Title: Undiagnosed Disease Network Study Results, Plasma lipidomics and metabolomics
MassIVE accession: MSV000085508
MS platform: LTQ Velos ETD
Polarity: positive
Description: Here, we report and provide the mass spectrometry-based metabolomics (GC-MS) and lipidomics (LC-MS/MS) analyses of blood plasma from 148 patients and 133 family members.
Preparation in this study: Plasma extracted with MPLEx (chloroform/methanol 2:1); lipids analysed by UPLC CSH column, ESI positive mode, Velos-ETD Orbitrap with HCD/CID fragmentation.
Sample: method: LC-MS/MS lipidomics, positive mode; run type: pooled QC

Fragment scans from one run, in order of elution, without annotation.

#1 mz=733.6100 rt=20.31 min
m/e, Intensity
125.0000, 2
184.0732, 100
185.0768, 26
186.0777, 11

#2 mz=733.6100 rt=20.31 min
m/e, Intensity
184.0160, 100
185.0428, 30
186.0270, 9
715.5858, 21

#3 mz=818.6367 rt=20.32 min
m/e, Intensity
183.9935, 29
504.3168, 4
677.5811, 4
690.6746, 2
758.4860, 14
759.5419, 68
760.5470, 100
783.3329, 2

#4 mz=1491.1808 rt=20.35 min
m/e, Intensity
713.6119, 2
730.8975, 4
731.5292, 51
745.5297, 3
760.4991, 88
774.5208, 8
943.5265, 100

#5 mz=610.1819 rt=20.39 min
m/e, Intensity
147.0654, 5
149.0447, 15
221.0842, 31
225.0429, 2
239.0948, 9
266.9990, 11
281.0509, 20
285.0095, 21
299.0613, 14
326.9650, 3
344.9759, 3
355.0696, 100
400.9842, 16
415.0367, 11
418.9945, 4
489.0553, 2

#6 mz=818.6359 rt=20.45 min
m/e, Intensity
184.0131, 18
504.3760, 4
526.2793, 2
633.4756, 2
677.6000, 3
689.4783, 3
759.4963, 19
760.4701, 100

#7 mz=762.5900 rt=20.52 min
m/e, Intensity
184.0174, 100
185.0490, 25
186.0257, 10

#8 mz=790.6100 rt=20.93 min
m/e, Intensity
120.9660, 4
124.9996, 4
164.0082, 8
184.0732, 100
185.0768, 41
186.0776, 39
187.0812, 7
627.5344, 5
649.5171, 18
747.4922, 2

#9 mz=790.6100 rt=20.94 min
m/e, Intensity
184.0205, 92
185.0191, 37
186.0327, 30
187.0501, 8
506.3313, 2
649.5048, 100
667.5621, 6
731.4774, 6
747.4588, 98

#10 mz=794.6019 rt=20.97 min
m/e, Intensity
183.9930, 100
480.2899, 4
554.3195, 13
652.5963, 2
653.5133, 23
734.4951, 5

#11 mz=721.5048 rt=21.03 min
m/e, Intensity
184.0405, 100
281.3192, 3
291.2437, 12
297.2835, 10
347.7073, 15
393.0588, 7
473.2807, 6
522.5560, 3
573.5135, 24
580.5753, 64
596.5922, 14
597.6197, 95
662.6510, 4
664.5945, 4
665.5084, 3
686.6349, 18
703.6190, 15

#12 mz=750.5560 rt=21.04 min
m/e, Intensity
95.0858, 6
109.1003, 7
121.1015, 4
131.0863, 4
146.9818, 100
184.0732, 69
185.0772, 14
359.2591, 5
361.2741, 10
371.2250, 4
387.2891, 12
405.1053, 4
495.2656, 10
551.3339, 5
603.5315, 8
604.5377, 26
625.5175, 9
626.5187, 29

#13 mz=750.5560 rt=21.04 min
m/e, Intensity
184.0004, 10
361.1790, 4
364.2658, 17
387.2327, 5
390.2668, 20
392.2200, 10
603.5424, 4
604.5454, 5
607.2268, 2
609.4378, 2
625.4431, 100
626.4427, 96
663.3610, 11
706.3747, 4
707.3976, 3
732.4574, 6

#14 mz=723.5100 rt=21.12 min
m/e, Intensity
184.0482, 8
184.9767, 4
186.0526, 10
429.1688, 3
577.4611, 5
582.6124, 3
597.8700, 3
598.4753, 25
599.4273, 100
608.3216, 4
625.4194, 30
662.5413, 4
663.4739, 13
664.4056, 31
665.4238, 4
680.3963, 3
705.3408, 10
706.4661, 11

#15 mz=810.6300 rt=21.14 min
m/e, Intensity
183.9752, 100
184.9716, 6
626.4235, 8
627.5336, 5
749.4120, 7
750.4177, 55
751.4246, 29
791.5488, 3
792.5753, 9

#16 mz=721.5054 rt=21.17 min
m/e, Intensity
124.9995, 2
184.0731, 100
185.0767, 31
186.0776, 17

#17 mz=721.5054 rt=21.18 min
m/e, Intensity
183.9685, 100
185.0101, 28
186.0432, 18
479.1797, 9
480.2781, 5
575.4393, 3
596.2077, 4
597.4038, 7
661.3470, 3
703.3785, 3

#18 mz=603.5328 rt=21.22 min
m/e, Intensity
133.1100, 8
134.9931, 9
137.0731, 8
147.0506, 8
149.1351, 10
161.0688, 9
163.0785, 13
175.1341, 11
177.1473, 8
189.1054, 7
245.2043, 20
249.2550, 13
263.2293, 84
267.2550, 31
319.2796, 86
529.5754, 32
547.4828, 12
603.5391, 100

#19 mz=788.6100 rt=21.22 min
m/e, Intensity
124.9997, 3
184.0733, 100
185.0769, 20
186.0777, 7

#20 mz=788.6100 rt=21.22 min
m/e, Intensity
183.9678, 100
184.9725, 23
185.9717, 6
504.1644, 4
745.4030, 2

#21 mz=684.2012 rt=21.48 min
m/e, Intensity
147.0657, 9
149.0449, 29
207.0325, 9
221.0845, 45
223.0639, 7
225.0430, 28
239.0953, 15
266.9991, 9
281.0513, 19
285.0100, 18
299.0617, 12
341.0179, 100
355.0702, 65
359.0288, 70
400.9847, 17
418.9953, 4
429.0888, 42
475.0035, 9

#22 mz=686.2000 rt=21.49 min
m/e, Intensity
149.0448, 56
221.0843, 66
222.0849, 19
223.0795, 25
225.0430, 43
281.0511, 23
285.0096, 20
341.0175, 93
342.0181, 54
343.0154, 100
355.0699, 67
356.0706, 37
357.0676, 74
359.0287, 71
360.0290, 36
361.0262, 74
429.0883, 27
431.0867, 56

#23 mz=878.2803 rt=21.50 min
m/e, Intensity
237.0698, 21
311.0942, 3
533.1381, 2
607.1017, 6
828.1747, 12
829.1724, 100

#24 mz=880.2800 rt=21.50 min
m/e, Intensity
163.0604, 4
207.0685, 2
223.0638, 4
237.0795, 100
238.0799, 24
239.0759, 21
311.0983, 5
313.0959, 2

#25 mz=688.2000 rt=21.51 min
m/e, Intensity
149.0449, 36
221.0844, 39
223.0806, 36
225.0438, 25
341.0183, 30
342.0175, 30
343.0157, 100
344.0158, 42
345.0132, 37
357.0678, 61
358.0681, 27
359.0360, 26
359.0593, 27
361.0262, 69
362.0262, 26
363.0241, 26
431.0869, 34
433.0856, 27

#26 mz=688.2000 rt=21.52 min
m/e, Intensity
341.1488, 5
342.1101, 5
343.0479, 14
344.0671, 5
345.0851, 8
355.0131, 6
356.1004, 9
357.0980, 23
358.0952, 12
359.1140, 11
361.1220, 4
429.1175, 13
430.1230, 26
431.1049, 100
432.0855, 62
433.0894, 87
447.1688, 3
671.0737, 4

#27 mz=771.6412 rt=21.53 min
m/e, Intensity
183.9935, 100
184.9893, 3
630.5156, 6
710.6265, 3
711.4846, 18
712.5016, 5
753.5465, 14

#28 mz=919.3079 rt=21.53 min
m/e, Intensity
146.9817, 45
159.9790, 3
165.7910, 3
184.0729, 8
260.7556, 3
282.9216, 3
291.3210, 3
309.2762, 5
340.1611, 3
458.0688, 3
556.8971, 4
587.0060, 3
629.5511, 20
651.5318, 100
696.2823, 4
775.5252, 49
834.5970, 25
877.3981, 3

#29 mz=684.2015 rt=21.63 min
m/e, Intensity
147.0656, 9
149.0449, 29
207.0323, 10
221.0844, 48
223.0638, 8
225.0430, 29
239.0950, 14
266.9987, 10
281.0511, 19
285.0097, 17
299.0616, 12
341.0176, 100
355.0701, 67
359.0286, 72
400.9841, 17
418.9962, 5
429.0887, 41
475.0037, 8

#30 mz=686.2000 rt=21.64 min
m/e, Intensity
149.0449, 52
221.0842, 75
223.0794, 22
225.0425, 41
281.0519, 18
287.0054, 18
341.0172, 100
342.0176, 44
343.0151, 96
355.0691, 64
356.0700, 34
357.0671, 62
359.0280, 53
360.0285, 33
361.0259, 72
429.0885, 19
430.0902, 21
431.0881, 46

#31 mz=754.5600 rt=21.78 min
m/e, Intensity
295.2799, 3
361.2709, 16
362.2766, 26
363.2743, 14
392.2908, 69
393.2700, 100
394.2469, 54
613.5894, 5
735.5490, 6
736.5241, 27

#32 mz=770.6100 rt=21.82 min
m/e, Intensity
183.9238, 87
502.2657, 8
508.3408, 3
629.4551, 100
710.4415, 11
711.4018, 8

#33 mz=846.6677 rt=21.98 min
m/e, Intensity
183.9898, 10
704.0358, 2
787.4930, 17
788.5326, 100
816.0681, 4
817.0851, 3

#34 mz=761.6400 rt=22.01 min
m/e, Intensity
184.0638, 100
185.0459, 34
186.0731, 12
742.7521, 3
743.6347, 21

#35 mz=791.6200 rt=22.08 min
m/e, Intensity
124.9998, 4
184.0732, 100
185.0768, 32
186.0776, 20

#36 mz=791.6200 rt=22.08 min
m/e, Intensity
183.9816, 100
184.9781, 30
185.9709, 15
186.9418, 2
762.0106, 5

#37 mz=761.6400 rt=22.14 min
m/e, Intensity
184.0144, 100
185.0079, 29
186.0568, 10
742.8268, 4
743.6443, 19

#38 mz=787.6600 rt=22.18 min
m/e, Intensity
184.0009, 100
185.0115, 23
185.9837, 7
769.6988, 17

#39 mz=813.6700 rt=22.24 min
m/e, Intensity
183.9832, 100
184.9538, 30
185.9778, 8
794.5731, 8
795.5852, 22

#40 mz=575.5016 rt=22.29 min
m/e, Intensity
135.0362, 10
137.1060, 8
149.0563, 12
161.0749, 8
163.0941, 11
175.0783, 11
237.2071, 9
239.2118, 30
245.1987, 28
263.2166, 73
301.3701, 9
313.2733, 91
319.2734, 100
335.2522, 8
339.2927, 11
483.4764, 8
501.5547, 22
575.5069, 52

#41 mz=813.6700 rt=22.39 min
m/e, Intensity
183.9653, 100
184.9731, 24
185.9605, 8
753.4951, 3
794.5908, 7
795.5751, 22
796.4946, 4

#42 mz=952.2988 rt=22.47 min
m/e, Intensity
237.0352, 20
311.1407, 3
607.1221, 4
681.1060, 9
902.3159, 16
903.1924, 100

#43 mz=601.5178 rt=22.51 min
m/e, Intensity
135.0977, 10
245.2353, 16
247.1889, 8
263.1635, 38
265.2482, 35
319.2837, 47
321.2430, 12
337.3410, 15
339.2924, 39
433.3647, 8
489.4484, 8
503.5028, 10
509.4561, 39
517.4640, 8
527.4680, 77
545.4540, 100
583.5068, 26
601.5125, 53

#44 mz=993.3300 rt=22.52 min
m/e, Intensity
547.0750, 30
555.5934, 20
641.4224, 17
655.5930, 25
663.4265, 24
668.8316, 16
807.7285, 17
808.6530, 22
833.6567, 56
836.7410, 22
859.9786, 21
873.4784, 20
930.6920, 35
933.6437, 94
946.8243, 17
953.2480, 16
975.6576, 100
976.5249, 32

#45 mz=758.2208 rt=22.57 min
m/e, Intensity
147.0657, 17
149.0449, 58
167.0556, 7
207.0324, 10
221.0845, 49
225.0430, 28
239.0952, 15
281.0513, 100
285.0099, 13
299.0618, 68
326.9661, 11
341.0178, 71
344.9766, 16
355.0702, 47
359.0288, 49
415.0370, 58
429.0887, 19
475.0034, 7

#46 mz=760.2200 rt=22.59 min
m/e, Intensity
149.0448, 91
184.0731, 61
221.0841, 58
225.0428, 35
281.0511, 100
282.0515, 38
283.0482, 48
299.0614, 61
301.0590, 34
341.0174, 53
342.0179, 29
343.0154, 48
355.0696, 32
357.0674, 28
359.0285, 39
361.0258, 32
415.0366, 29
417.0344, 41

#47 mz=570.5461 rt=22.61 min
m/e, Intensity
120.9955, 6
122.9995, 5
134.9823, 12
137.0650, 5
148.9919, 9
151.1091, 5
158.0669, 4
163.0198, 4
172.0802, 5
207.2042, 5
225.1015, 55
254.2056, 32
271.2413, 13
272.2070, 100
299.1876, 52
328.2591, 19
496.4516, 9
553.1370, 4

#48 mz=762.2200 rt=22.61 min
m/e, Intensity
149.0448, 15
151.0415, 6
184.0733, 100
221.0844, 9
281.0513, 11
282.0522, 7
283.0480, 15
299.0612, 8
300.0618, 5
301.0585, 11
343.0151, 13
344.0160, 5
357.0674, 6
361.0261, 10
417.0348, 9
418.0353, 5
419.0309, 5
638.5841, 27

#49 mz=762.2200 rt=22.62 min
m/e, Intensity
183.9697, 48
280.9625, 32
281.9602, 21
282.9550, 43
283.9412, 14
284.9503, 8
300.9178, 10
357.0953, 8
430.0325, 7
430.9937, 23
432.0287, 11
432.9980, 18
504.1074, 9
505.0167, 35
506.0803, 21
507.0212, 42
638.5035, 100
744.9814, 8

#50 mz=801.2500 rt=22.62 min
m/e, Intensity
184.0283, 100
185.0672, 17
782.6931, 18
783.6976, 4

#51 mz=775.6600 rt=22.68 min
m/e, Intensity
184.0489, 100
185.0372, 29
186.0542, 9
650.6010, 3
651.5495, 4
756.5643, 4
757.6475, 19

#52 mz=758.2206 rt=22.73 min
m/e, Intensity
147.0656, 19
149.0447, 66
167.0552, 7
184.0731, 26
207.0320, 11
221.0842, 48
225.0427, 30
239.0950, 15
281.0510, 100
285.0095, 14
299.0616, 68
326.9659, 13
341.0175, 70
344.9766, 16
355.0698, 43
359.0283, 52
415.0366, 56
429.0883, 15

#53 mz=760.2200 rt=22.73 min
m/e, Intensity
147.0657, 8
149.0447, 23
184.0732, 100
221.0842, 17
225.0427, 10
281.0508, 27
282.0511, 12
283.0483, 11
299.0613, 19
301.0587, 8
341.0163, 15
343.0146, 13
355.0694, 9
357.0681, 10
359.0286, 10
361.0257, 10
415.0359, 9
417.0360, 14

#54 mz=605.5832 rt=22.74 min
m/e, Intensity
264.2931, 5
265.2173, 4
299.1853, 86
300.2882, 2
345.3011, 4
346.2725, 78
545.2773, 3
569.5919, 8
570.4736, 100
571.1820, 3
586.2983, 2
587.5369, 18
588.4902, 99

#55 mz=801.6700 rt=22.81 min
m/e, Intensity
184.0297, 100
184.9975, 19
186.0030, 4
782.6426, 13
783.6244, 11

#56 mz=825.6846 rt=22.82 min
m/e, Intensity
184.0128, 100
184.8560, 3
642.6650, 2
764.6299, 4
765.6271, 17
766.5916, 43
795.4855, 4
796.3214, 10
807.6494, 26
825.6843, 12

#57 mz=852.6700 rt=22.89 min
m/e, Intensity
183.9538, 100
184.9767, 23
185.9917, 9
565.3804, 2
669.6065, 3
792.5062, 11
793.4889, 25
809.5699, 3

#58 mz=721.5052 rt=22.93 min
m/e, Intensity
95.0175, 19
112.0257, 17
131.8866, 19
133.0669, 16
184.0733, 100
225.8110, 20
309.3837, 22
477.0344, 20
633.7319, 26

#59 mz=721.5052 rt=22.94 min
m/e, Intensity
184.0502, 14
353.1315, 12
589.3712, 12
591.3949, 21
597.5216, 41
623.4893, 12
633.4425, 15
658.5270, 11
661.5055, 88
663.4288, 12
675.3297, 12
685.6577, 19
686.5067, 35
687.3416, 11
694.6207, 18
702.6069, 41
703.6342, 100
704.5845, 39

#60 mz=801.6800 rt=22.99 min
m/e, Intensity
183.9656, 100
184.9252, 12
185.9600, 2
782.5478, 7
783.5526, 10

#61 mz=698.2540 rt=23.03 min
m/e, Intensity
147.0657, 15
149.0449, 47
167.0555, 5
207.0323, 20
209.0117, 4
221.0844, 100
225.0429, 60
239.0951, 29
281.0512, 41
295.1031, 32
299.0617, 27
313.1136, 3
341.0168, 2
355.0703, 9
369.1218, 14

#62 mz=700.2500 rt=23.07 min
m/e, Intensity
147.0655, 17
149.0447, 54
151.0416, 12
207.0323, 20
221.0843, 100
222.0851, 24
223.0806, 32
225.0428, 65
226.0433, 15
227.0389, 20
239.0951, 28
241.0920, 11
281.0512, 33
282.0518, 11
283.0480, 20
295.1029, 19
299.0621, 22
301.0592, 13

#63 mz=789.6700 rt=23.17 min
m/e, Intensity
184.0283, 100
185.0303, 19
186.0416, 4
770.6329, 15
771.7115, 12

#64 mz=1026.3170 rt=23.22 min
m/e, Intensity
237.0784, 12
238.0616, 3
311.0730, 2
682.2255, 2
755.1797, 2
756.1572, 6
976.2664, 3
977.3638, 15
978.1945, 100

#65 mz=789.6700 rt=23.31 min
m/e, Intensity
183.9991, 100
184.9859, 24
186.0398, 8
770.6760, 4
771.6661, 22

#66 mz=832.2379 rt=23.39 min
m/e, Intensity
147.0656, 10
149.0448, 30
207.0323, 6
221.0844, 48
225.0428, 18
239.0950, 15
266.9990, 11
281.0512, 47
285.0096, 19
299.0616, 30
326.9658, 6
341.0176, 26
344.9766, 8
355.0699, 100
359.0285, 18
400.9844, 14
415.0368, 24
429.0883, 7

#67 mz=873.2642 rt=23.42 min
m/e, Intensity
309.3173, 6
600.6285, 5
688.9621, 4
710.5756, 7
711.6836, 10
748.6619, 4
800.7184, 5
812.7000, 6
813.5499, 100
814.5526, 50
816.0125, 4
826.7197, 6
835.5165, 12
838.5233, 5
843.6306, 16
854.6396, 29
855.7666, 20
864.2935, 4

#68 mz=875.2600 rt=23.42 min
m/e, Intensity
506.1150, 4
587.6715, 5
691.5809, 9
692.5304, 71
815.5022, 100
816.1035, 5
816.7134, 67
817.6122, 7
832.9662, 19
835.7143, 40
836.7428, 27
837.6960, 9
843.7654, 6
844.7165, 4
845.6816, 7
856.6517, 8
857.6154, 7
858.8005, 4

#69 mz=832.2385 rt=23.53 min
m/e, Intensity
147.0654, 11
149.0449, 32
184.0732, 15
221.0844, 48
225.0428, 17
239.0951, 15
266.9990, 11
281.0512, 45
285.0096, 21
299.0616, 33
326.9664, 6
341.0177, 26
344.9754, 8
355.0699, 100
359.0293, 19
400.9839, 13
415.0370, 25
429.0874, 6

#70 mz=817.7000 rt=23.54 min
m/e, Intensity
184.0162, 100
185.0291, 26
185.9944, 12
798.7088, 4
799.6713, 16
800.5983, 2

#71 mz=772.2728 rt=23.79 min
m/e, Intensity
147.0657, 14
149.0449, 46
167.0556, 5
184.0732, 3
207.0324, 21
209.0117, 5
221.0845, 100
225.0430, 59
239.0951, 30
281.0513, 40
285.0092, 3
295.1032, 20
299.0619, 26
313.1136, 2
341.0174, 2
355.0701, 11
369.1217, 7

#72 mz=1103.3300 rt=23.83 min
m/e, Intensity
163.0602, 5
207.0692, 3
221.0836, 3
223.0637, 10
224.0622, 3
225.0432, 3
237.0792, 100
238.0797, 35
239.0759, 23
240.0769, 3
311.0989, 4
427.0288, 2
530.1077, 2
721.4736, 2

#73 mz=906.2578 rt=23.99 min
m/e, Intensity
147.0656, 14
149.0448, 44
184.0733, 37
207.0324, 12
221.0843, 73
225.0429, 37
239.0951, 21
266.9988, 15
281.0511, 53
285.0097, 27
299.0616, 36
341.0176, 85
344.9765, 9
355.0699, 100
359.0286, 58
400.9843, 22
415.0369, 20
429.0883, 33

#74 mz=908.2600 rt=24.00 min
m/e, Intensity
149.0447, 69
221.0842, 100
225.0428, 58
239.0944, 29
281.0509, 64
282.0509, 24
285.0098, 35
299.0612, 46
341.0172, 81
342.0178, 38
343.0157, 45
355.0695, 100
356.0698, 47
357.0670, 55
359.0281, 62
360.0282, 25
361.0258, 30
429.0878, 26
